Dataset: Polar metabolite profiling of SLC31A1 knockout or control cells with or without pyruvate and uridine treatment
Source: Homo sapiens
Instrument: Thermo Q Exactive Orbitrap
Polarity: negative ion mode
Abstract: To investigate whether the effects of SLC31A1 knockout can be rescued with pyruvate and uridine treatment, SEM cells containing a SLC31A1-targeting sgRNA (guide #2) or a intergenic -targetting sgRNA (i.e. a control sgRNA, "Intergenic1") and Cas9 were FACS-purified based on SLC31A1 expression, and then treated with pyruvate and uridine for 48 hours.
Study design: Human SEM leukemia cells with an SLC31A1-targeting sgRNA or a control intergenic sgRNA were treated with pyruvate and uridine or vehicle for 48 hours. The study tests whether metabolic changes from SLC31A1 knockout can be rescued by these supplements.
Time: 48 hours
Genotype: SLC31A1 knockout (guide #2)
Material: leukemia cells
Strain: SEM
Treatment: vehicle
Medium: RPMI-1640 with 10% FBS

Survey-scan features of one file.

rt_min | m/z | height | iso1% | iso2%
11.43 | 90.992 | 6.5e5 | - | -
11.43 | 290.948 | 3.2e5 | - | -
11.43 | 254.991 | 2.0e5 | - | -
11.43 | 418.960 | 1.6e5 | - | -
11.43 | 222.936 | 1.5e5 | - | -
11.43 | 277.018 | 9.9e4 | - | -
11.43 | 84.009 | 9.7e4 | - | -
11.43 | 283.067 | 7.7e4 | - | -
11.43 | 120.999 | 7.6e4 | - | -
11.45 | 298.917 | 9.6e5 | 12 | 8
11.45 | 128.968 | 7.1e5 | 13 | 16
11.45 | 112.988 | 3.4e5 | - | -
11.45 | 89.010 | 2.8e5 | - | -
11.45 | 215.056 | 2.5e5 | - | -
11.45 | 200.953 | 2.3e5 | - | -
11.45 | 221.939 | 1.9e5 | - | -
11.45 | 165.033 | 1.7e5 | - | -
11.45 | 410.991 | 1.4e5 | 43 | 13
11.45 | 305.063 | 1.3e5 | - | -
11.45 | 202.942 | 1.3e5 | - | -
11.45 | 198.060 | 1.1e5 | - | -
11.45 | 206.002 | 1.1e5 | - | -
11.45 | 226.932 | 8.8e4 | - | -
11.45 | 168.984 | 8.7e4 | - | -
11.47 | 467.085 | 1.7e5 | 20 | -
11.48 | 89.991 | 1.5e6 | - | -
11.48 | 409.044 | 1.1e6 | - | -
11.48 | 108.004 | 4.0e5 | - | -
11.48 | 132.995 | 2.3e5 | - | -
11.48 | 155.035 | 1.7e5 | - | -
11.48 | 204.980 | 1.7e5 | - | -
11.48 | 186.965 | 1.2e5 | - | -
11.50 | 408.048 | 3.3e5 | - | -
11.50 | 88.966 | 2.6e5 | - | -
11.50 | 321.008 | 2.1e5 | 27 | -
11.50 | 116.983 | 1.8e5 | - | -
11.50 | 200.965 | 1.5e5 | - | -
11.50 | 171.139 | 1.1e5 | - | -
11.50 | 269.015 | 1.1e5 | - | -
11.50 | 292.068 | 1.0e5 | - | -
11.50 | 251.077 | 1.0e5 | - | -
11.50 | 242.176 | 8.8e4 | - | -
11.52 | 257.982 | 9.5e5 | - | -
11.52 | 259.986 | 1.6e5 | - | -
11.52 | 588.076 | 1.4e5 | 25 | -
11.52 | 273.006 | 1.1e5 | - | -
11.53 | 204.999 | 1.3e6 | - | -
11.53 | 364.053 | 3.7e5 | 27 | -
11.53 | 110.970 | 2.0e5 | - | -
11.53 | 357.047 | 1.0e5 | - | -
11.53 | 281.015 | 8.7e4 | - | -
11.56 | 203.020 | 9.5e5 | 11 | -
11.56 | 187.025 | 1.5e5 | - | -
11.56 | 426.098 | 7.6e4 | - | -
11.58 | 611.150 | 1.3e5 | - | -
11.58 | 288.950 | 1.3e5 | - | -
11.58 | 231.015 | 2.2e5 | - | -
11.58 | 410.047 | 1.6e5 | - | -
11.58 | 380.544 | 9.6e4 | - | -
11.60 | 363.093 | 1.6e5 | - | -
11.63 | 87.009 | 6.1e5 | - | -
11.63 | 425.095 | 4.2e5 | - | -
11.63 | 617.156 | 2.5e5 | 23 | -
11.63 | 210.973 | 2.1e5 | - | -
11.63 | 452.082 | 1.6e5 | - | -
11.63 | 611.112 | 1.2e5 | 30 | -
11.63 | 261.073 | 9.7e4 | - | -
11.63 | 166.054 | 8.6e4 | - | -
11.63 | 143.035 | 7.9e4 | - | -
11.63 | 328.980 | 7.9e4 | - | -
11.65 | 272.041 | 1.4e5 | 8 | -
11.66 | 439.054 | 6.5e5 | 16 | -
11.66 | 186.005 | 6.2e5 | - | -
11.66 | 391.033 | 3.5e5 | 15 | -
11.66 | 142.015 | 3.4e5 | - | -
11.66 | 459.079 | 7.8e4 | - | -
11.66 | 225.538 | 7.6e4 | - | -
11.68 | 438.058 | 1.4e5 | - | -
11.68 | 293.052 | 4.0e5 | 11 | -
11.68 | 512.095 | 1.7e5 | - | -
11.68 | 216.909 | 1.3e5 | - | -
11.68 | 78.959 | 1.3e5 | - | -
11.68 | 118.942 | 1.2e5 | - | -
11.68 | 306.998 | 9.1e4 | - | -
11.68 | 304.982 | 8.4e4 | - | -
11.68 | 194.928 | 8.3e4 | - | -
11.71 | 217.036 | 5.5e5 | - | -
11.71 | 365.037 | 3.5e5 | 17 | -
11.71 | 211.002 | 1.6e5 | - | -
11.71 | 514.094 | 1.2e5 | - | -
11.71 | 98.956 | 1.0e5 | - | -
11.71 | 157.014 | 8.6e4 | - | -
11.71 | 115.040 | 8.1e4 | - | -
11.73 | 306.986 | 1.3e6 | 14 | 30
11.73 | 364.992 | 3.4e5 | 15 | -
11.73 | 423.023 | 3.2e5 | - | -
11.73 | 393.048 | 1.3e5 | - | -
11.73 | 353.054 | 1.1e5 | - | -
11.73 | 260.992 | 7.8e4 | - | -
11.73 | 118.999 | 1.3e6 | - | -
